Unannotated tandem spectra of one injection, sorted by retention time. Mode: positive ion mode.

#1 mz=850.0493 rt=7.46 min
130.077=11 256.105=11 262.190=11
307.148=15 319.938=15 328.988=10
451.965=19 675.994=24 808.000=100
809.001=19 830.554=10 846.555=12
847.529=30 850.040=37

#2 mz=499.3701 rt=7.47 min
99.047=14 170.115=12 183.142=12
203.145=13 225.111=17 239.136=11
245.143=21 311.120=19 445.239=12
482.373=16 482.400=24 497.268=15
497.363=42 499.373=100

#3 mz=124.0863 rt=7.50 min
107.057=4 124.086=100

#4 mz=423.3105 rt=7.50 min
99.080=9 109.100=23 169.106=12
186.883=9 195.125=14 209.134=12
211.152=12 259.185=11 275.201=9
276.066=12 375.322=10 377.353=11
421.287=10 423.307=100

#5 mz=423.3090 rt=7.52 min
121.098=8 147.122=10 169.085=11
176.119=13 203.176=14 225.068=10
239.168=12 295.762=10 319.192=15
327.304=8 335.212=10 378.322=9
421.312=13 423.312=100

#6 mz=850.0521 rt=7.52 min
85.063=8 181.121=9 219.137=8
227.134=14 299.927=8 339.947=7
543.962=9 563.963=7 675.987=19
676.993=8 808.008=100 808.993=12
847.579=13 850.046=29

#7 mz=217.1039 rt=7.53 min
158.082=20 217.105=100

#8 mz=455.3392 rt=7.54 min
99.049=20 137.134=19 149.134=15
161.072=16 187.075=18 193.160=16
226.177=16 323.244=17 324.095=18
341.279=19 435.310=16 437.354=17
453.338=28 455.344=100

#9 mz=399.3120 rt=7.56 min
95.084=18 109.107=17 125.060=22
125.135=21 129.054=17 143.069=41
148.128=19 198.133=16 231.073=23
299.164=35 321.310=33 380.340=19
381.309=17 399.316=100

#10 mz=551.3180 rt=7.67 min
93.073=9 169.097=7 176.111=14
211.092=9 222.154=9 225.045=9
309.077=8 349.265=9 355.068=7
371.095=12 537.422=8 548.393=7
549.382=15 551.316=100

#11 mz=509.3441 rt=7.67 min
97.066=6 148.124=6 189.090=6
203.177=5 206.089=5 207.109=9
211.130=8 235.079=5 267.113=6
451.354=6 506.354=8 507.347=10
507.389=6 509.341=100

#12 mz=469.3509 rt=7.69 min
95.094=11 107.089=11 153.129=8
179.081=9 193.082=7 233.081=6
287.107=7 307.300=8 421.986=6
425.345=6 453.368=9 467.319=24
467.391=15 469.350=100

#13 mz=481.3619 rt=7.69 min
109.067=11 109.103=9 123.114=9
151.112=13 175.135=9 179.179=8
191.103=9 203.144=9 371.228=9
443.317=9 453.324=8 465.355=11
479.339=27 481.360=100

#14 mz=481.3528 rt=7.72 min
97.097=49 117.090=36 123.116=39
137.063=42 163.074=37 189.088=46
191.103=37 192.110=34 224.091=51
239.240=43 287.205=41 425.339=35
463.341=46 479.338=100

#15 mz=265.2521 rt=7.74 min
97.101=10 107.079=7 109.103=6
135.120=11 205.196=5 247.229=7
248.264=2 265.249=100

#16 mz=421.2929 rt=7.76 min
121.063=6 151.076=6 171.137=7
173.135=9 179.178=7 213.176=6
215.142=6 267.210=6 279.161=6
403.325=7 419.275=8 419.336=7
419.367=9 421.288=100

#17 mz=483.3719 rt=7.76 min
97.059=4 97.103=4 133.100=5
135.077=4 171.097=6 181.158=4
189.111=12 211.136=4 227.126=5
325.217=3 467.373=3 481.251=4
481.360=38 483.371=100

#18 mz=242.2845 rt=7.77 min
127.145=4 223.162=8 224.209=9
226.192=4 242.287=100

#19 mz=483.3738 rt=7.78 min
95.084=2 97.101=4 143.069=2
171.101=5 181.094=2 184.102=2
189.111=8 193.115=2 227.130=7
228.133=2 240.252=2 467.342=2
481.359=23 483.370=100

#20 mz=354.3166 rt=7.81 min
99.049=24 125.133=26 149.137=23
219.170=24 225.180=19 257.240=21
281.287=24 292.165=18 293.291=28
301.288=41 319.295=22 329.308=22
331.303=30 354.321=100

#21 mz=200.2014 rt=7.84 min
135.971=14 167.065=20 181.796=13
200.199=100

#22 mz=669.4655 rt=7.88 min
134.099=27 157.088=25 173.104=30
227.129=33 283.122=25 317.212=30
377.234=26 399.197=24 415.232=100
481.358=33 633.438=28 651.446=43
667.462=62 669.461=63

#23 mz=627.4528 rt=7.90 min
191.142=47 203.099=45 231.215=33
233.160=37 239.180=37 299.201=35
421.344=52 425.338=70 437.340=36
439.355=65 443.349=65 483.369=32
624.457=40 625.436=100

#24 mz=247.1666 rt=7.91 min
124.086=100 126.095=19 189.121=15
191.182=14 245.146=9 247.164=53

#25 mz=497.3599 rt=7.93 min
106.063=10 109.104=12 163.084=11
193.120=11 195.102=13 240.244=12
293.183=10 339.290=13 381.281=25
382.277=13 439.329=12 481.386=12
495.344=34 497.366=100

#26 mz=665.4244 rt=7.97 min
123.079=6 125.095=6 167.099=6
197.073=7 239.150=6 273.136=7
343.212=6 409.203=6 410.194=5
477.316=6 505.356=16 663.416=14
663.455=23 665.426=100

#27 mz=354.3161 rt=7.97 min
95.015=20 101.024=16 117.069=19
131.091=20 209.191=21 222.055=21
227.197=16 247.236=17 271.253=21
291.200=15 313.285=19 331.304=100
335.252=18 337.313=18

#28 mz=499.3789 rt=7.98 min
97.063=8 111.078=10 117.093=9
169.193=8 194.033=9 199.134=11
217.145=8 250.154=11 479.388=8
481.355=9 483.338=8 483.375=12
497.379=22 499.375=100

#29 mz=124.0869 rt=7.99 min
97.063=3 124.087=100

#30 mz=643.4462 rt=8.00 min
172.111=45 189.113=44 211.095=48
265.194=40 317.170=82 319.186=36
346.209=42 387.200=85 388.207=43
437.346=53 453.371=46 623.450=42
641.451=80 643.453=100

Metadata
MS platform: maXis
Sample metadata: run type: blank
Dataset: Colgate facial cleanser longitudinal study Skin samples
